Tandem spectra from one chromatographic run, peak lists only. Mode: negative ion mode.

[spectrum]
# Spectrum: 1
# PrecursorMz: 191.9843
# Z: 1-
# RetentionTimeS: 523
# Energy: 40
mass  I
59.0140  100
107.9268  5

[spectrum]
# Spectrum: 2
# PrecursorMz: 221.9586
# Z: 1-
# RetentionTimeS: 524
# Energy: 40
mass  I
58.9502  18
59.0139  100
177.9693  55
221.9569  21

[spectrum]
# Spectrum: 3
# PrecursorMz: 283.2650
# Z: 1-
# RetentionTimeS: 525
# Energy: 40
mass  I
283.1716  1
283.2650  100
283.3394  1

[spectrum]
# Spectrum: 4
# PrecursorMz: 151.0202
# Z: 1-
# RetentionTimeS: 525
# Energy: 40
mass  I
118.9003  33
131.0144  100
132.0137  26
136.0168  63

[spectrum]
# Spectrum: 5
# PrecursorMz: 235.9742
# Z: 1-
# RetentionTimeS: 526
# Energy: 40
mass  I
59.0140  100
191.9845  8
235.9742  5

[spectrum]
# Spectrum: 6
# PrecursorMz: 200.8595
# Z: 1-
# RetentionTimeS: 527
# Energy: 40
mass  I
59.0140  12
99.9261  100
100.9261  3
200.8597  71

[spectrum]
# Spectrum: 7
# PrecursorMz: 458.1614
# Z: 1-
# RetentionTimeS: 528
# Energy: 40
mass  I
73.0772  91
116.9399  95
128.0359  100
143.0465  90
163.8273  81
223.7563  98
272.0250  90

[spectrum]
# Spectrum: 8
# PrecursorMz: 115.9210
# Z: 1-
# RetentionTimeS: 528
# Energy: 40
mass  I
99.9261  41
115.9210  100

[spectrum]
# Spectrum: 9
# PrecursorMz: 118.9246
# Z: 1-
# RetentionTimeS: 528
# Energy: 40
mass  I
54.9987  1
79.9591  1
99.9260  2
101.9243  7
101.9309  2
118.9247  100

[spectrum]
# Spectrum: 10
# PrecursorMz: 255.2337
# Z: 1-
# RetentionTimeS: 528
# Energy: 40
mass  I
63.8080  1
255.2337  100

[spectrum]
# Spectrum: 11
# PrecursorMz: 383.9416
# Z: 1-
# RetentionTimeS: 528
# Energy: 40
mass  I
59.0139  100
153.9405  16
175.2107  18
219.0053  17
235.9740  43
333.1510  16

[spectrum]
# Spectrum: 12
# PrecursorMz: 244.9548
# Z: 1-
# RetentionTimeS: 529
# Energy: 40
mass  I
57.9813  7
87.1199  6
142.9251  100
244.9546  44

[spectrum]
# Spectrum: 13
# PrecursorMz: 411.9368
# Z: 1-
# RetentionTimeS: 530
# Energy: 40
mass  I
59.0141  100
59.0514  33
237.8711  34
385.4132  46

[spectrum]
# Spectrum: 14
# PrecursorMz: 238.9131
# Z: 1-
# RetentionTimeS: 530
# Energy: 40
mass  I
59.0140  100
60.0174  3
116.9292  18
142.9243  3
152.9325  3
194.9064  8
211.9456  6
238.9136  4

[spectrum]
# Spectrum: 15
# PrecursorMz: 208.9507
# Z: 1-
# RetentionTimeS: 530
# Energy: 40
mass  I
59.0140  71
107.9270  40
133.8997  29
137.8897  27
178.9111  71
182.2088  28
208.9505  100

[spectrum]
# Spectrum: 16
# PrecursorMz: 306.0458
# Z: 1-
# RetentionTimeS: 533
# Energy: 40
mass  I
87.4748  85
93.0015  76
96.3884  78
106.3494  86
131.8908  100
148.6896  85
302.2848  100

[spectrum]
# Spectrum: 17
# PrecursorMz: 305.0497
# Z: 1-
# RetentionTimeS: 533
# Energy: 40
mass  I
151.0534  96
217.7769  88
248.2309  100
253.1383  97

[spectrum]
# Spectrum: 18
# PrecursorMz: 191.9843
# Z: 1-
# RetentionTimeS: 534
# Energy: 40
mass  I
59.0141  100
107.9266  4

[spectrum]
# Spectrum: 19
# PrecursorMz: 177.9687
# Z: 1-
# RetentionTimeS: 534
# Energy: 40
mass  I
59.0141  100
90.9237  3
151.9530  4

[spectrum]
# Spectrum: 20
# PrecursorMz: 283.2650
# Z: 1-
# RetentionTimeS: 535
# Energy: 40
mass  I
283.1673  1
283.2649  100
283.3024  1
283.3399  1

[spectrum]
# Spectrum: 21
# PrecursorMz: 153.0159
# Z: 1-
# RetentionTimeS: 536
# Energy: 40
mass  I
50.9680  9
56.0665  6
62.9819  7
133.0097  100
153.0166  20

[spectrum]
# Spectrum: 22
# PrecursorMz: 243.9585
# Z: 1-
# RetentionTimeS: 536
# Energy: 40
mass  I
75.0862  7
87.0625  9
123.1384  9
141.9288  29
142.9252  100
143.9247  9
229.7649  8
243.9580  53

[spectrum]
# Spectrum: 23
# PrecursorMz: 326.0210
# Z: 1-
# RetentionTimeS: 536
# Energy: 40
mass  I
57.0266  16
105.0713  25
149.0612  100
302.2822  24

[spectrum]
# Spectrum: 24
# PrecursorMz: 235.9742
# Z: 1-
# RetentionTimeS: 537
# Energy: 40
mass  I
59.0140  100
191.9844  8
235.9742  5

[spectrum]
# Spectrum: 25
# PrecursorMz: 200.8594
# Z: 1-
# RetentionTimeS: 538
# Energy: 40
mass  I
59.0140  9
99.9261  100
100.9262  4
200.8596  68

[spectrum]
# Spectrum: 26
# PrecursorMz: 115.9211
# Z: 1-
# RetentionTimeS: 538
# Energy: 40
mass  I
99.9261  41
100.9263  1
115.9210  100

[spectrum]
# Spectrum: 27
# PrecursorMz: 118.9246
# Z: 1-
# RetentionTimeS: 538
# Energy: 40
mass  I
85.8813  1
99.9259  2
101.9243  8
101.9307  2
118.9247  100

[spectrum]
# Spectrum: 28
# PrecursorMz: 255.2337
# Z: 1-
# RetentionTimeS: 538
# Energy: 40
mass  I
255.1541  1
255.2338  100
255.2855  1
255.2979  2

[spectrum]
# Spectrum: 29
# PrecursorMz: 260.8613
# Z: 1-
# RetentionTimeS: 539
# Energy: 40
mass  I
69.9071  12
129.0216  45
130.0177  100
131.0143  48
142.9251  62
217.0358  22
242.8513  23
243.0336  17
260.8619  25

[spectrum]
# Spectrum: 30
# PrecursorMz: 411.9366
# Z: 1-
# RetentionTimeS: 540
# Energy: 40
mass  I
59.0140  100
235.9751  81
302.2906  53
380.0104  35

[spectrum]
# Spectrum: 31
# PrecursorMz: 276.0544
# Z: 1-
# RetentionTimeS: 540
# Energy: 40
mass  I
53.0057  68
130.0179  100
131.0145  71
156.0832  61

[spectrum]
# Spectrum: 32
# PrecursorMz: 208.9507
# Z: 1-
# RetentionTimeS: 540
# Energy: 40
mass  I
59.0141  45
80.9691  21
97.0439  20
107.9265  34
144.1462  19
164.0542  26
164.0684  22
172.9424  19
178.9106  100
208.9510  64

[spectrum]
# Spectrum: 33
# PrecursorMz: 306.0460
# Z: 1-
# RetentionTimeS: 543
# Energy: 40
mass  I
101.1389  96
138.9563  81
165.8382  75
174.0239  100

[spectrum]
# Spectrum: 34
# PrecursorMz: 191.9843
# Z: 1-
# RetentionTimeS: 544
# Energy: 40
mass  I
59.0140  100
107.9263  7

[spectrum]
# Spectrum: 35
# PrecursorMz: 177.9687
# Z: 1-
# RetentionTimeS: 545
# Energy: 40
mass  I
59.0140  100
91.9214  4

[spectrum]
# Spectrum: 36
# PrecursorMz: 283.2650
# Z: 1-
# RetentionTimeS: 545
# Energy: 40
mass  I
265.2544  1
283.2650  100

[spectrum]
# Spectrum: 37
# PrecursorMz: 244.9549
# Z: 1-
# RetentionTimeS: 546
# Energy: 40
mass  I
142.9254  100
193.2284  6
195.1232  6
244.9559  50

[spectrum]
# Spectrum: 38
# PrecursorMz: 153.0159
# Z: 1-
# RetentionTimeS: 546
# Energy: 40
mass  I
53.9701  6
80.9627  6
133.0098  100
153.0167  16

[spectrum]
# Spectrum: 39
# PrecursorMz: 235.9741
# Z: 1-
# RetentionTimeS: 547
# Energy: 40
mass  I
59.0140  100
191.9846  8
208.9511  3
235.9742  5

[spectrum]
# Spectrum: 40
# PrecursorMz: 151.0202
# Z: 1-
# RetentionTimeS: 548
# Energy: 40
mass  I
101.1360  14
108.0220  16
131.0142  100
132.0132  27
136.0172  46

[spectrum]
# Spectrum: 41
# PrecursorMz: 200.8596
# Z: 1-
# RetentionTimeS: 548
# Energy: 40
mass  I
59.0140  10
99.9261  100
100.9261  3
200.8596  71

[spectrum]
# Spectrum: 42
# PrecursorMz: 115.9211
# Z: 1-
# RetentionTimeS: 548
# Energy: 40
mass  I
99.9261  41
115.9210  100

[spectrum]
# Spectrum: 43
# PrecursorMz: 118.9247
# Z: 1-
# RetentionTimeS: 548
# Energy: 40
mass  I
99.9259  3
101.9244  8
118.9247  100

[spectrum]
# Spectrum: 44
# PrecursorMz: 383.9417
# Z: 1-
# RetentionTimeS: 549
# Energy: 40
mass  I
59.0141  100
77.9450  17
80.9894  16
196.9905  17
204.2161  19
235.9740  28
302.2460  16

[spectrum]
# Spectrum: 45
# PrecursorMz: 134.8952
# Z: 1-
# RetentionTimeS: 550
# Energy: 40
mass  I
99.9263  5
134.8950  100

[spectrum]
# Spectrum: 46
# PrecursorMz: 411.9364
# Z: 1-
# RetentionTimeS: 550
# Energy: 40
mass  I
53.7673  43
59.0140  100
79.2535  54
119.4255  50
187.3553  46
235.9745  60
302.3081  46

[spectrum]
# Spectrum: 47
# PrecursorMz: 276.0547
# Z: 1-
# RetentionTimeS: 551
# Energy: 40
mass  I
65.9012  45
130.0176  63
131.0136  100
170.9228  53
271.0460  54

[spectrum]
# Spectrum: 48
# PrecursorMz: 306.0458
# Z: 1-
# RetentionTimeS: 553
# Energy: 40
mass  I
110.0890  45
129.9221  41
160.9705  47
165.0546  45
174.0252  100
279.2062  49
288.0370  75
302.2765  69
302.3090  63

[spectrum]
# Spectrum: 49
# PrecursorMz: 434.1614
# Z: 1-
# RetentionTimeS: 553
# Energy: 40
mass  I
65.9360  69
128.0365  86
302.2928  100
306.8444  83
327.0161  74
330.3007  79
397.3091  77

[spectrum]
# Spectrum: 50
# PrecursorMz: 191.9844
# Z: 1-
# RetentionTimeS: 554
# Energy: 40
mass  I
59.0140  100
107.9266  7

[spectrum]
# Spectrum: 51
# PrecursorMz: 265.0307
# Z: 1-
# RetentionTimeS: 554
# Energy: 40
mass  I
133.0095  100
142.9256  57
221.0248  25
254.7329  19

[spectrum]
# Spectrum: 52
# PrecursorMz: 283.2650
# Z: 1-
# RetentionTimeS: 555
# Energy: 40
mass  I
238.1070  1
283.2650  100

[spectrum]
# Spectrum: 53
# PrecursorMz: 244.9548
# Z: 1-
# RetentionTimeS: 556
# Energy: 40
mass  I
104.8673  7
142.9254  100
143.9257  10
244.9552  49

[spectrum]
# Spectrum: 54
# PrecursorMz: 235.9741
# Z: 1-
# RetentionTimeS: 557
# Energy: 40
mass  I
59.0140  100
191.9845  8
235.9742  4

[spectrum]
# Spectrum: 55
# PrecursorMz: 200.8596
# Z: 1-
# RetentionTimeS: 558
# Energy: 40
mass  I
59.0140  10
99.9261  100
100.9261  3
200.8597  68

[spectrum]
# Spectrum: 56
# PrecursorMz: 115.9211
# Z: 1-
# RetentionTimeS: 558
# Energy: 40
mass  I
99.9261  40
115.9210  100

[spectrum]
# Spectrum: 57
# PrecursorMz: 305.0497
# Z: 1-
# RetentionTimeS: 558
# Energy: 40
mass  I
55.9402  72
85.0346  87
287.0414  100
302.2971  88

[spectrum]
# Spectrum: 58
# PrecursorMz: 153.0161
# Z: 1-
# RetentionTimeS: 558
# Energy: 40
mass  I
73.0210  8
101.1335  8
133.0097  100
137.8201  8
153.0155  20

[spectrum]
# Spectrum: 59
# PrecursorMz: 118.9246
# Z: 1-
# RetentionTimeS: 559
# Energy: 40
mass  I
97.9142  1
99.9260  2
101.9243  6
101.9305  1
118.9247  100

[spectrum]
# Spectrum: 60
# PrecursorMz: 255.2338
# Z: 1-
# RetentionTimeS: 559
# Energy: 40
mass  I
150.1855  1
255.2337  100

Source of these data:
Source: Mus musculus
Acquired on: Thermo Q Exactive HF hybrid Orbitrap
Study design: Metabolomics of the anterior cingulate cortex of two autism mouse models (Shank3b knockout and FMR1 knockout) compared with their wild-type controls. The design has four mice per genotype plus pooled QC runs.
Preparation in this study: Cortex ground in liquid nitrogen, extracted with 80% methanol, diluted to 53% methanol, centrifuged. Reversed-phase UHPLC (Hypersil GOLD aQ) on Q Exactive HF, positive and negative modes; Compound Discoverer 3.1.
Sample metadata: strain: C57 (wild-type control for Shank3b); material: anterior cingulate cortex; genotype: wild type; chromatography: Reversed phase; Thermo Hypersil GOLD aQ (100 x 2.1mm,1.9um)
Dataset: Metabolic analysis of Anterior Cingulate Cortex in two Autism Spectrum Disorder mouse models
